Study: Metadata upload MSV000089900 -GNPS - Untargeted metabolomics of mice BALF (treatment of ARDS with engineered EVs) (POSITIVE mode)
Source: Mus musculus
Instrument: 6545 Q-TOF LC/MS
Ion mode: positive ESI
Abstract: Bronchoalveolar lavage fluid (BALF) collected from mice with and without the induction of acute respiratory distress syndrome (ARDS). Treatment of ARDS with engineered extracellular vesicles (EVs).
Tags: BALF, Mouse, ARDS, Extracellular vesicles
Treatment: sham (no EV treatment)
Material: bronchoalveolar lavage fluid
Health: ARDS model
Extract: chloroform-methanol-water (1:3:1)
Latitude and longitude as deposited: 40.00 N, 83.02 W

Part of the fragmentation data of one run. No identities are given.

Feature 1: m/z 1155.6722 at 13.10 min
1150.9609:11 1153.9550:15 1155.6724:999

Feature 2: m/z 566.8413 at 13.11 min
102.0673:27 133.0865:27 177.1173:28 221.1420:25 243.1536:20 309.1896:14 324.1993:18 411.9215:14 441.2657:13 455.9437:18 485.2983:17 499.9761:13 561.8322:14 566.8453:999

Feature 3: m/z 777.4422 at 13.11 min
117.0908:5 144.0751:7 273.1566:5 597.3563:5 753.7690:16 756.5848:9 774.6039:16 777.4445:999

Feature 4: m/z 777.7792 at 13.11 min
68.0232:12 176.9896:8 195.0601:9 668.6777:6 762.5602:13 764.4282:13 768.5809:14 770.2552:13 770.3400:13 771.7014:11 773.5870:27 773.6376:9 776.1912:14 777.7797:999

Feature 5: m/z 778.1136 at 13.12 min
693.2153:17 703.3060:18 722.6330:11 742.7632:10 754.8103:18 768.3203:14 770.0818:17 772.8987:20 773.1721:18 774.3801:17 775.7294:17 775.8044:12 775.9107:32 778.1125:999

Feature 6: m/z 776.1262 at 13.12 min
605.4337:21 647.4342:21 722.9320:20 730.4432:21 763.6882:20 767.8276:21 768.0525:20 771.1905:21 771.5051:22 772.6517:20 773.2281:20 773.8243:23 774.4295:21 776.1276:999

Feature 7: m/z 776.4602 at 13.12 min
89.0606:17 347.0169:15 724.6210:16 728.0246:26 736.7195:25 756.1065:21 761.1608:26 769.4678:26 772.6943:25 773.1711:19 773.8749:23 774.3426:20 774.4044:29 776.4624:999

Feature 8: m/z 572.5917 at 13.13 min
102.0687:14 133.0860:10 221.1436:30 243.1476:12 254.1422:18 289.1646:16 309.1872:11 345.8714:21 431.2507:11 463.2830:18 536.9857:13 557.3315:11 567.0098:16 572.5895:999

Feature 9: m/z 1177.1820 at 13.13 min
763.7285:10 803.6039:14 931.4362:10 1022.3155:17 1140.0695:6 1177.1823:999

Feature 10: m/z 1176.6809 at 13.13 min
725.7064:17 870.3137:6 1002.1188:14 1174.5654:13 1176.6813:999

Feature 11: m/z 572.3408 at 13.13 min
87.0457:13 135.0926:22 213.7893:18 245.1574:18 276.1577:20 288.1852:28 389.8981:22 391.7271:29 436.0171:18 478.2777:14 540.3132:18 556.0632:19 567.1117:14 572.3416:999

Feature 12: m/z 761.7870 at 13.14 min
133.0866:34 177.1152:31 674.2683:33 695.1096:32 733.7064:32 745.2060:32 753.6165:32 753.7130:32 755.3339:32 756.1212:34 756.4667:32 757.3785:33 758.3475:33 761.7867:999

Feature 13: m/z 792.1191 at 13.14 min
513.6517:7 515.3226:6 632.8677:15 726.0405:7 749.4476:8 776.3870:7 777.4445:5 788.7847:15 790.1666:6 790.4206:6 792.1187:999

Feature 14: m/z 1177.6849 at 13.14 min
1174.4572:14 1175.0128:12 1175.6069:18 1175.6816:22 1177.6841:999

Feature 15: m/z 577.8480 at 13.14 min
117.0934:17 133.0855:32 146.0941:17 177.1143:33 191.7735:20 221.1408:44 244.1571:22 265.1696:18 309.1889:14 358.6976:20 502.3899:20 522.4363:17 543.7927:17 577.8474:999

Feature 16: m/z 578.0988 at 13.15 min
87.0429:24 124.0859:22 133.0904:18 177.1113:44 199.1232:26 265.1657:35 287.1820:53 301.8454:19 353.2202:36 456.2829:23 543.9924:29 573.0745:18 573.4952:21 578.1020:999

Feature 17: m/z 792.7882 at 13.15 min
649.0185:17 723.0152:17 777.4511:16 777.7548:12 778.1016:19 785.8080:18 787.9965:18 789.3743:18 789.6501:14 790.3271:18 790.7220:17 791.0002:19 791.1961:36 792.7872:999

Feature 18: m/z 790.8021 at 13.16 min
279.8203:19 730.1015:17 757.2574:24 768.9767:24 774.8041:24 776.0748:29 785.8465:35 785.9141:33 786.5424:24 786.7991:46 786.9396:28 788.6985:24 789.2585:27 790.8017:999

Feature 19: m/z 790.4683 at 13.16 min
437.2336:11 507.2827:18 687.3069:21 709.7059:21 763.0621:21 763.5748:21 776.5786:10 785.8018:20 786.7194:21 786.7775:25 787.7379:21 787.9791:24 788.4534:22 790.4655:999

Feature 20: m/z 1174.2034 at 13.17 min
131.0671:15 581.1309:6 595.3424:5 1064.1570:12 1164.0060:12 1170.1105:28 1170.2043:30 1170.2539:35 1170.7832:16 1174.2037:999

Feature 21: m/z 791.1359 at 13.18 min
748.6638:32 751.8024:31 752.5605:28 752.9872:31 767.3463:24 768.5325:31 784.1047:32 784.2776:28 786.1326:46 787.0607:31 788.4534:31 789.1212:33 789.5058:34 791.1353:999

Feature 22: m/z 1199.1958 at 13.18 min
208.1161:6 731.9008:7 890.5178:20 1082.6672:8 1197.2371:12 1197.3406:22 1197.5562:32 1199.1957:999

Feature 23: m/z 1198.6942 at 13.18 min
927.0068:6 1077.6036:12 1196.6677:19 1198.6945:999

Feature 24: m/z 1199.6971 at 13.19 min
820.2998:14 989.4403:11 1112.0154:8 1194.6576:20 1195.2028:14 1196.8544:21 1197.9324:22 1199.6979:999

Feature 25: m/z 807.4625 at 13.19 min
578.6929:15 695.4152:23 703.5427:18 764.1367:23 780.3463:20 801.7467:23 802.4755:23 802.6973:23 802.9631:25 803.5042:23 804.2633:23 804.5234:25 805.3529:24 807.4611:999

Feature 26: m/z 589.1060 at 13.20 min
89.0587:24 133.0848:20 177.1130:21 188.1049:22 221.1382:18 265.1702:39 309.1904:20 325.1420:19 515.3182:33 530.3318:21 576.8278:22 577.8131:22 585.0283:23 589.1053:999

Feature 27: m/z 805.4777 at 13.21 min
685.8342:29 711.2339:28 721.8552:27 758.3582:24 790.4626:27 793.9794:28 801.0435:28 801.8721:22 802.7645:28 802.9433:32 803.1084:31 803.3922:27 803.8726:29 805.4763:999

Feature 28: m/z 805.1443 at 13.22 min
760.3337:29 786.8798:24 787.0132:31 797.2985:31 799.7600:21 799.7966:34 800.3414:29 800.5835:42 801.2184:18 801.6448:33 802.8182:34 803.3206:28 803.4041:32 805.1448:999

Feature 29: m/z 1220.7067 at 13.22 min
702.3004:7 1159.7826:6 1215.6030:26 1218.9034:30 1220.7074:999

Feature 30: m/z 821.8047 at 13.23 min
570.6616:18 725.3755:16 769.7545:10 773.6432:18 773.9379:20 794.5657:12 806.7532:14 807.0008:18 812.0806:18 812.9653:18 816.5812:20 816.6259:28 818.3727:18 821.8049:999

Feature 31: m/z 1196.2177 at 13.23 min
185.1312:30 940.4624:36 1076.5840:34 1077.9467:37 1119.0936:36 1157.1641:37 1180.0750:30 1181.3302:25 1189.7603:37 1193.4897:37 1194.3195:37 1194.3727:43 1194.4835:32 1196.2186:999

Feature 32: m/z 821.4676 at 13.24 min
519.8182:10 740.3349:12 808.7576:25 810.1816:23 814.9490:11 815.7236:24 816.7313:15 817.1523:25 817.9562:11 818.8027:52 819.3399:19 819.7798:23 819.8518:20 821.4711:999

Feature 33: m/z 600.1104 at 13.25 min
89.0587:34 190.1241:26 243.1526:65 265.1665:28 279.8419:18 309.1868:15 353.2135:17 367.8863:18 455.9445:31 487.4185:17 573.3461:27 583.8046:35 585.6152:31 600.1102:999

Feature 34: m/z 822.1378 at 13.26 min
741.0618:33 800.8316:33 812.3589:33 812.8257:33 817.0565:32 818.0748:37 818.4907:36 818.6660:36 818.8613:37 819.2396:32 819.5389:28 819.8713:32 820.4721:33 822.1395:999

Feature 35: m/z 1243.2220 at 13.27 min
131.0830:10 725.2094:9 1120.0940:12 1191.6475:12 1234.1942:21 1238.2413:29 1238.4824:29 1238.6274:5 1243.2238:999

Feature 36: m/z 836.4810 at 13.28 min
694.0579:23 803.9586:31 807.8471:23 809.4007:23 809.9116:23 810.5443:23 815.8004:18 823.5588:17 829.5699:25 831.3656:23 831.8007:19 833.7964:23 834.3860:24 836.4764:999

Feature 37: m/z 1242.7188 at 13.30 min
760.8752:12 1068.8762:32 1068.9486:7 1072.0959:5 1179.3350:6 1193.1387:5 1226.6610:33 1237.2866:32 1237.3754:39 1239.4150:31 1239.4933:7 1241.0293:9 1242.7197:999

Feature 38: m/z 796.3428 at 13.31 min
409.1637:224 410.1694:195 699.6766:14 757.7954:14 784.9935:20 788.0142:19 788.7466:10 793.0838:20 794.5865:19 794.6599:9 796.3434:999

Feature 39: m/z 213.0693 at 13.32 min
57.0322:43 98.9760:11 121.0639:88 144.0352:38 153.0400:268 198.0641:63 213.0689:999

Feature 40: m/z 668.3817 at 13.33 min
409.1646:988 605.0686:56 643.4219:60 657.6131:41 658.4586:59 661.4503:60 663.1968:58 666.0544:56 666.1913:59 666.4422:58 668.3824:999

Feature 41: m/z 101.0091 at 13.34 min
57.0186:160 68.9825:630 101.0098:999

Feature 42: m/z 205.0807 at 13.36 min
83.0002:84 121.0657:908 144.0361:152 145.0517:999 145.0956:41 149.0235:121 162.0573:64 172.9401:165 187.0078:206 187.0594:63 205.0808:799

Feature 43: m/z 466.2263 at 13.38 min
80.0501:143 290.7532:9 291.0495:9 295.1837:10 387.1854:86 400.2230:44 466.2249:999

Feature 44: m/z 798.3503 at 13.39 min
410.1629:276 411.1659:193 540.2458:152 785.6646:157 785.7387:150 789.1816:176 792.1873:153 793.8329:148 794.7593:170 794.9958:152 795.3340:150 795.8870:402 796.2683:266 798.3459:999

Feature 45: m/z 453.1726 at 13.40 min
232.1310:26 232.1486:9 356.4400:47 387.1813:35 422.0331:17 435.1576:19 435.2429:18 453.1726:999

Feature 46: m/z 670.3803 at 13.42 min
365.1523:46 411.1620:35 478.3485:54 531.8435:52 565.9705:38 644.0913:41 658.8680:40 661.0278:59 665.5862:52 666.0414:53 666.5347:99 667.7834:51 668.3223:52 670.3867:999

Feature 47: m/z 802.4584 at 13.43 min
743.4394:55 752.0545:56 787.8079:56 794.1530:55 794.4637:77 798.0880:54 799.1992:71 799.5343:61 800.2698:54 800.3516:120 800.6272:56 800.7395:67 800.9479:54 802.4542:999

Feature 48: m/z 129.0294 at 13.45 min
56.9435:56 97.0050:209 100.9304:169 109.0241:41 125.0074:38 129.0317:999

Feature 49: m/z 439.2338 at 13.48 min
175.0947:30 263.1372:16 296.7337:8 317.1497:31 385.7570:12 402.0584:18 407.1581:19 421.0073:13 421.2377:12 422.9484:9 423.4989:10 432.1762:7 433.2627:42 439.2338:999

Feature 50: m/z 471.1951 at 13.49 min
211.0977:34 212.0951:45 278.1324:48 439.0903:27 439.2335:589 450.7942:25 461.9419:54 463.0817:78 471.1928:999

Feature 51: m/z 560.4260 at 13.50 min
133.0826:11 331.6953:23 367.8955:14 496.6077:20 531.0190:31 542.3015:9 560.4252:999

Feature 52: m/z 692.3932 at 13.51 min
648.1210:50 658.4274:51 673.3495:50 679.4088:49 681.4050:57 687.0817:49 687.8383:50 689.8473:90 690.0092:146 690.1475:66 690.3340:51 690.6481:50 690.8466:57 692.3964:999

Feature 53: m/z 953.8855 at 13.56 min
801.0978:67 806.6239:55 860.1705:56 937.5842:52 940.2947:66 944.9184:57 945.3271:53 945.7770:59 951.1397:57 951.7625:66 951.9636:66 952.2179:59 952.3251:197 953.8843:999

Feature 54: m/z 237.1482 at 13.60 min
80.0485:46 163.0372:41 167.0667:45 191.0670:33 192.1433:52 204.2256:8 204.9786:14 204.9991:102 205.0393:50 205.1191:79 220.1687:47 228.7807:6 237.1471:999

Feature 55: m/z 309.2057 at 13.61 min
89.0602:53 123.1300:21 221.1382:30 227.1822:22 247.9408:36 248.1662:28 276.8983:43 276.9443:47 276.9800:28 277.0997:27 277.2019:35 277.9585:27 291.2007:26 309.2082:999

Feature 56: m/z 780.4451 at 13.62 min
763.5692:37 767.2571:36 772.5599:36 774.4619:36 774.5977:36 775.7423:36 776.2111:42 776.3455:45 777.3104:69 777.5174:41 777.6251:38 778.3362:48 778.8210:45 780.4446:999

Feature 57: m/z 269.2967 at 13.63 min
130.1599:8 212.2363:5 236.9500:11 237.0829:6 237.2175:15 237.9249:16 250.9466:6 251.1177:28 251.2033:14 252.1657:16 252.9100:14 269.2969:999

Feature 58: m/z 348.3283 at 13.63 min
173.1180:31 179.1467:31 195.1393:75 213.1452:15 277.2098:31 289.1972:14 295.2252:51 300.7342:15 309.9524:19 313.2364:26 316.0935:53 332.0195:54 344.0478:42 348.3283:999

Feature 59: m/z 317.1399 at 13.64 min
232.1348:21 255.1731:7 267.0644:10 285.0433:16 285.0960:34 285.1589:96 286.0394:24 299.1682:19 317.1389:999

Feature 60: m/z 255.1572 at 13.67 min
80.9487:56 91.8756:19 147.0783:199 222.9337:116 237.0859:80 237.2180:59 237.9775:56 239.0563:57 241.2102:28 255.1584:999

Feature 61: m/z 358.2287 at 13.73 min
95.0872:45 310.2068:183 312.2226:999 358.2291:210

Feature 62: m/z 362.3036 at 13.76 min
57.0678:14 88.0751:39 97.9664:17 102.0913:28 114.0725:16 172.1090:19 256.2654:331 257.2680:44 282.2629:135 300.2757:79 318.3000:39 326.2871:48 344.2987:197 362.3090:999

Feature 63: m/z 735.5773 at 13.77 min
83.0502:45 95.0482:75 97.0634:53 107.0846:45 133.0987:42 184.0749:999 185.0772:83 275.1502:41 325.1924:41 725.3956:44 735.5745:171

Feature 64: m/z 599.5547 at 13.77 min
111.0426:44 256.2614:45 282.2617:999 283.2658:42 300.2906:89 326.2873:340 599.5568:758

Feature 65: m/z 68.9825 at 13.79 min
68.9826:999

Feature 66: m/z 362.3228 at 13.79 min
70.0663:15 88.0757:25 102.0919:12 212.2368:14 256.2650:172 257.2684:33 282.2628:11 300.2920:266 326.2923:15 344.2985:93 362.3276:999

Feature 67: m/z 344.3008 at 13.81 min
111.9837:76 112.9910:67 158.0972:109 211.9796:68 217.0744:63 256.2653:999 257.2676:219 266.0970:79 282.2611:138 319.0634:148 326.2866:606 327.1434:71 328.0682:99 344.2997:883

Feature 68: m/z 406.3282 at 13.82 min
132.1027:192 146.1173:132 168.1400:117 171.0989:108 229.0632:86 256.2651:663 257.2694:186 300.2929:739 301.2881:96 318.2971:166 344.2971:999 345.3024:87 362.3226:114 388.3119:341

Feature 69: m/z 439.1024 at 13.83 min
84.0826:382 87.0427:296 102.0477:290 133.0826:298 207.0649:626 237.0703:286 245.0486:385 274.2780:248 321.9543:209 324.9905:251 393.1938:308 407.1497:188 407.2118:189 439.0988:999

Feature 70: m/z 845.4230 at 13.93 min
230.2511:76 616.1856:195 770.1065:40 783.1135:107 795.7474:66 797.0676:56 799.5249:43 833.9879:102 838.9348:102 839.6753:101 842.4647:88 842.9924:102 843.7886:92 845.4161:999

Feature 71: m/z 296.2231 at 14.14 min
77.0467:104 80.0548:209 119.0870:84 122.0253:81 161.0912:100 202.1076:94 212.0552:189 231.0712:136 233.0457:130 250.0397:112 260.1645:163 264.1947:999 265.1246:115 296.2191:222

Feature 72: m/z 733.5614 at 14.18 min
55.0531:27 73.0639:32 184.0722:29 221.1381:22 724.1289:18 724.9813:48 725.5945:48 726.7637:21 728.6088:54 728.6849:18 729.8990:43 730.5875:24 731.7472:73 733.5616:999

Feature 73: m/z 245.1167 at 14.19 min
57.0680:577 57.0882:45 84.0796:108 84.9593:172 86.0673:421 124.0757:529 137.0606:43 147.0760:268 151.1455:102 162.9076:113 180.9539:167 230.0575:327 241.0963:160 245.1146:999

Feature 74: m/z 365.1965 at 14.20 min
70.0644:52 77.0375:108 123.0832:68 162.1241:72 210.1904:94 245.0317:57 267.1726:62 291.6816:72 319.1878:65 319.8825:95 328.9228:76 333.1977:94 347.1642:78 365.1962:999

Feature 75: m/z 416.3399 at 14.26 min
118.0891:16 168.1073:15 172.1999:8 339.9978:13 346.0251:38 380.9045:9 381.2676:9 384.9788:25 385.1365:10 386.2000:41 398.1745:29 398.8678:9 399.9908:17 416.3389:999

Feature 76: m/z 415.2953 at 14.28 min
356.9048:11 371.2148:13 383.1263:19 383.1591:25 389.0093:50 389.0739:23 390.9376:54 393.3400:11 397.2229:16 399.7426:20 400.7911:15 410.2849:33 412.8467:10 415.2956:999

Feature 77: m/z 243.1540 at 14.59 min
89.0598:334 101.9528:232 133.0856:256 155.0977:142 177.1118:488 177.1415:74 199.1248:592 210.1189:373 221.1382:999

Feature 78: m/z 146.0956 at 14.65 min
58.0411:97 73.0287:956 80.0564:879 89.0590:190 102.0684:999 114.9863:129 115.0756:128 124.0825:604 146.0928:150

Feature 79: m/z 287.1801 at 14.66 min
102.0684:118 124.0802:76 133.0875:97 155.1033:58 168.1033:62 177.1134:93 199.1287:291 221.1424:192 243.1538:999 265.1649:66 272.8257:50

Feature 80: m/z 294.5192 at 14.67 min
73.0292:361 117.0898:147 124.0798:133 155.1017:155 177.1100:181 186.1144:144 197.1441:159 199.1268:304 221.1380:258 243.1573:288 263.1147:144 265.1693:999 266.2021:214 276.1523:137

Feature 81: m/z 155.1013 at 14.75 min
73.0296:566 80.0520:597 89.0627:490 102.0676:879 115.0772:49 123.0042:102 124.0787:139 133.0870:999 146.0936:60

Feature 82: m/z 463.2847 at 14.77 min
177.1144:234 221.1376:154 243.1493:229 265.1698:355 397.2471:191 397.7457:157 398.2065:147 419.2602:279 419.7567:150 434.2587:155 441.2679:220 451.2798:144 461.5094:140 463.2884:999

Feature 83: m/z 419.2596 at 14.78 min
124.0805:246 168.1039:200 177.1141:230 221.1393:999 243.1546:236 265.1656:360 309.1898:380 349.4093:203 364.2183:205 397.2469:255 405.0828:201 408.7567:203 412.9791:203 419.2601:381

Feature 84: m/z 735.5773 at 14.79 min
102.0687:30 133.0857:28 199.1265:25 280.1761:27 316.2053:36 647.7692:31 670.4090:25 670.8334:25 698.4332:37 704.4264:31 727.7513:37 731.4459:29 733.0248:38 735.5757:999

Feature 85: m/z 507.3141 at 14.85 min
89.0605:144 133.0842:132 155.1023:140 177.1148:137 199.1264:137 221.1387:138 265.1684:107 463.2882:145 503.7437:100 504.8394:91 505.3972:142 505.5684:95 505.6943:118 507.3146:999

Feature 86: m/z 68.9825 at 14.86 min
68.9827:102 69.0189:350 69.0317:248 69.0700:999 69.0947:22 69.2696:24

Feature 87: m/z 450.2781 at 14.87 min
71.0486:390 177.1082:626 199.1239:852 244.8195:410 353.4251:429 385.0973:424 391.9163:332 397.2413:424 415.0616:563 432.9719:429 437.8490:429 439.2524:445 443.0583:422 450.2764:999

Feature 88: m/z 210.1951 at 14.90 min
59.0455:11 69.0702:13 84.0904:40 89.0575:25 96.0899:16 133.0860:95 144.0755:68 152.1511:21 166.0920:195 188.1024:87 192.1855:40 210.1942:999

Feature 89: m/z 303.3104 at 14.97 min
102.0670:80 193.1036:94 229.8168:101 229.8499:10 244.8177:86 253.8854:109 257.1010:19 259.8960:109 271.1739:22 281.6993:14 285.2452:33 285.2629:16 288.8455:58 303.3105:999

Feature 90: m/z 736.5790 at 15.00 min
184.0772:41 221.1385:78 446.3987:29 606.3856:29 632.3777:40 674.8073:26 701.8586:40 703.7318:31 710.6661:35 729.9196:40 731.4222:29 731.5601:39 733.1010:40 736.5782:999

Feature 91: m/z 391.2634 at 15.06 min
113.1355:13 117.0900:15 149.0206:21 161.0630:8 228.2021:14 249.1721:21 272.8298:26 279.1605:22 301.8467:32 303.2122:9 368.9869:29 374.6965:13 375.0173:13 391.2654:999
